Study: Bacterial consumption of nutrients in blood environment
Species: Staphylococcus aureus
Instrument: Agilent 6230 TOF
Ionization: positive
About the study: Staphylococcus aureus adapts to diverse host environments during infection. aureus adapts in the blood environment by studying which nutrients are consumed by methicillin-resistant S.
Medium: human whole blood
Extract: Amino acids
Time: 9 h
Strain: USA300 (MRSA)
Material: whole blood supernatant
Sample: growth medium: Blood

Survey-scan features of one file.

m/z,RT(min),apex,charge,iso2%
277.112,7.66,7.5e3,-,-
265.175,7.69,9.7e3,-,-
490.225,7.69,7.5e3,-,-
473.109,7.71,2.2e4,-,-
734.813,7.71,1.2e4,-,-
666.827,7.71,1.0e4,-,-
870.787,7.71,9.9e3,-,-
802.800,7.71,9.7e3,-,-
311.136,7.77,7.3e3,-,-
954.747,7.77,7.0e3,-,-
598.840,7.81,1.3e4,-,-
471.111,7.82,3.0e4,-,-
886.760,7.84,7.0e3,-,-
541.250,7.84,6.9e3,-,-
358.986,7.87,1.1e4,-,-
232.985,7.87,6.6e3,-,-
200.071,7.89,1.6e4,-,-
202.185,7.91,1.3e4,-,-
311.138,7.91,7.3e3,-,-
472.115,7.92,8.6e3,-,-
176.014,7.94,3.2e4,-,-
360.984,7.94,7.0e3,-,-
160.039,7.94,6.9e3,-,-
530.854,7.97,1.5e4,-,-
416.051,7.97,7.1e3,-,-
516.249,7.99,2.2e4,-,-
125.061,8.02,1.1e4,-,-
217.116,8.07,1.2e4,-,-
265.170,8.09,8.8e3,-,-
166.086,8.09,7.0e3,-,-
142.117,8.14,9.0e3,-,-
293.176,8.14,7.2e3,-,-
230.156,8.16,7.8e3,-,-
177.139,8.16,7.5e3,-,-
98.058,8.21,1.9e4,-,-
204.128,8.21,1.8e4,-,-
182.140,8.21,1.2e4,-,-
111.044,8.22,1.3e4,-,-
166.091,8.22,7.4e3,-,-
114.033,8.27,1.4e4,-,-
818.774,8.27,7.6e3,-,-
152.070,8.29,2.6e4,-,-
232.984,8.29,7.4e3,-,-
682.801,8.32,6.5e3,-,-
447.146,8.34,1.9e4,1,-
157.055,8.34,1.0e4,-,-
614.815,8.34,8.1e3,-,-
266.165,8.34,6.9e3,-,-
881.361,8.36,7.9e3,-,-
391.086,8.37,8.9e3,-,-
277.112,8.37,7.7e3,-,-
554.377,8.39,2.5e4,-,-
118.097,8.39,2.3e4,-,-
134.122,8.39,2.1e4,-,-
394.880,8.39,1.9e4,-,-
179.099,8.39,1.8e4,-,-
191.056,8.39,1.2e4,-,-
200.074,8.39,1.0e4,-,-
576.498,8.39,1.0e4,-,-
90.095,8.39,9.3e3,-,-
265.172,8.39,8.5e3,-,-
230.159,8.39,7.3e3,-,-
215.969,8.41,1.4e4,-,-
701.412,8.41,9.3e3,1,-
293.172,8.41,7.2e3,-,-
215.133,8.42,7.7e3,-,-
294.215,8.44,2.1e4,-,-
149.981,8.44,8.3e3,-,-
258.041,8.44,8.2e3,-,-
87.059,8.44,7.9e3,-,-
329.233,8.46,1.2e4,-,-
429.312,8.46,1.2e4,-,-
400.316,8.46,7.8e3,-,-
322.193,8.46,7.8e3,-,-
329.287,8.46,6.6e3,-,-
490.230,8.47,6.9e3,-,-
162.083,8.49,3.2e4,-,-
102.093,8.49,2.1e4,-,-
77.083,8.49,1.7e4,-,-
194.125,8.49,1.4e4,-,-
144.987,8.49,1.3e4,-,-
116.114,8.49,8.6e3,-,-
311.139,8.49,8.4e3,-,-
413.326,8.51,7.4e3,-,-
369.245,8.51,7.0e3,-,-
408.314,8.51,7.0e3,-,-
293.168,8.51,6.6e3,-,-
462.867,8.52,1.7e4,-,-
217.110,8.52,1.4e4,-,-
555.374,8.52,1.3e4,-,-
405.114,8.54,1.8e4,1,-
271.186,8.56,2.5e4,-,-
230.162,8.56,9.7e3,-,-
750.787,8.56,8.1e3,-,-
166.095,8.56,7.7e3,-,-
310.210,8.57,7.7e3,-,-
295.151,8.57,7.0e3,-,-
147.079,8.59,1.4e4,-,-
429.312,8.59,1.2e4,1,-
485.275,8.59,9.5e3,-,-
575.495,8.61,2.5e4,-,-
108.951,8.62,1.4e4,-,-
133.134,8.62,7.5e3,-,-
149.978,8.64,9.0e3,-,-
541.250,8.64,7.5e3,-,-
365.172,8.64,7.3e3,-,-
322.187,8.64,6.9e3,-,-
124.073,8.69,2.7e4,-,-
517.358,8.69,6.8e3,-,-
258.908,8.71,3.0e4,-,-
199.998,8.71,1.8e4,-,-
83.058,8.71,1.0e4,-,-
147.104,8.71,9.4e3,-,-
176.112,8.72,1.5e4,-,-
636.427,8.72,7.4e3,-,-
472.117,8.72,7.3e3,-,-
228.152,8.72,7.3e3,-,-
293.171,8.74,7.5e3,-,-
541.258,8.74,7.1e3,-,-
329.228,8.74,7.1e3,-,-
466.335,8.74,6.7e3,-,-
176.106,8.77,1.4e4,-,-
176.142,8.77,8.2e3,-,-
273.168,8.79,7.3e3,-,-
233.087,8.81,1.1e4,-,-
120.106,8.82,9.1e3,-,-
197.119,8.84,2.6e4,-,-
147.075,8.84,1.4e4,-,-
295.217,8.84,7.7e3,-,-
62.062,8.86,2.9e4,-,-
228.155,8.86,9.2e3,-,-
177.140,8.87,1.7e4,-,-
158.156,8.87,1.0e4,-,-
158.045,8.87,9.8e3,-,-
322.189,8.89,7.8e3,-,-
517.317,8.92,3.0e4,2,-
485.277,8.92,1.1e4,-,-
825.219,8.92,9.7e3,-,-
541.250,8.92,6.8e3,-,-
517.314,8.94,3.2e4,2,-
509.325,8.94,1.3e4,2,-
464.342,8.94,1.2e4,-,-
585.287,8.94,1.1e4,-,-
430.253,8.94,1.0e4,-,-
120.109,8.94,9.7e3,-,-
767.158,8.94,9.6e3,-,-
167.098,8.94,8.1e3,-,-
133.089,8.94,8.0e3,-,-
881.352,8.94,6.9e3,-,-
559.294,8.96,1.6e4,2,-
551.310,8.96,1.3e4,2,-
265.170,8.96,9.4e3,-,-
322.194,8.96,8.5e3,-,-
482.283,8.96,8.4e3,-,-
593.293,8.96,7.3e3,-,-
464.853,8.96,7.1e3,-,-
484.821,8.97,1.7e4,-,-
823.220,8.97,1.1e4,-,-
326.893,8.99,2.2e4,-,-
417.046,8.99,2.1e4,-,-
147.108,8.99,9.4e3,-,-
269.107,9.01,1.2e4,-,-
546.828,9.01,1.0e4,-,-
369.251,9.01,7.1e3,-,-
478.842,9.02,1.3e4,-,-
630.789,9.02,7.9e3,-,-
194.123,9.04,2.4e4,-,-
256.177,9.04,2.0e4,-,-
410.856,9.04,1.5e4,-,-
490.232,9.04,6.6e3,-,-
99.094,9.06,8.6e3,-,-
258.906,9.09,3.4e4,-,-
202.188,9.09,1.7e4,-,-
494.818,9.09,1.3e4,-,-
591.393,9.09,1.0e4,-,-
562.803,9.09,8.7e3,-,-
136.117,9.09,7.1e3,-,-
129.105,9.11,8.7e3,-,-
646.763,9.11,6.8e3,-,-
547.368,9.14,1.2e4,-,-
445.303,9.14,9.2e3,-,-
394.255,9.14,8.2e3,-,-
489.321,9.14,8.0e3,-,-
460.316,9.14,7.0e3,-,-
415.049,9.16,3.3e4,-,-
372.264,9.16,7.9e3,-,-
503.342,9.19,1.5e4,-,-
578.777,9.19,9.9e3,-,-
267.120,9.19,9.8e3,-,-
400.131,9.21,2.9e4,-,-
342.870,9.21,2.0e4,-,-
426.831,9.21,1.5e4,-,-
490.227,9.21,6.7e3,-,-
504.334,9.21,6.6e3,-,-
192.918,9.22,8.5e3,-,-
163.959,9.26,1.0e4,-,-
473.338,9.27,1.1e4,-,-
601.272,9.27,7.9e3,-,-
292.856,9.27,6.8e3,-,-
140.070,9.29,3.0e4,-,-
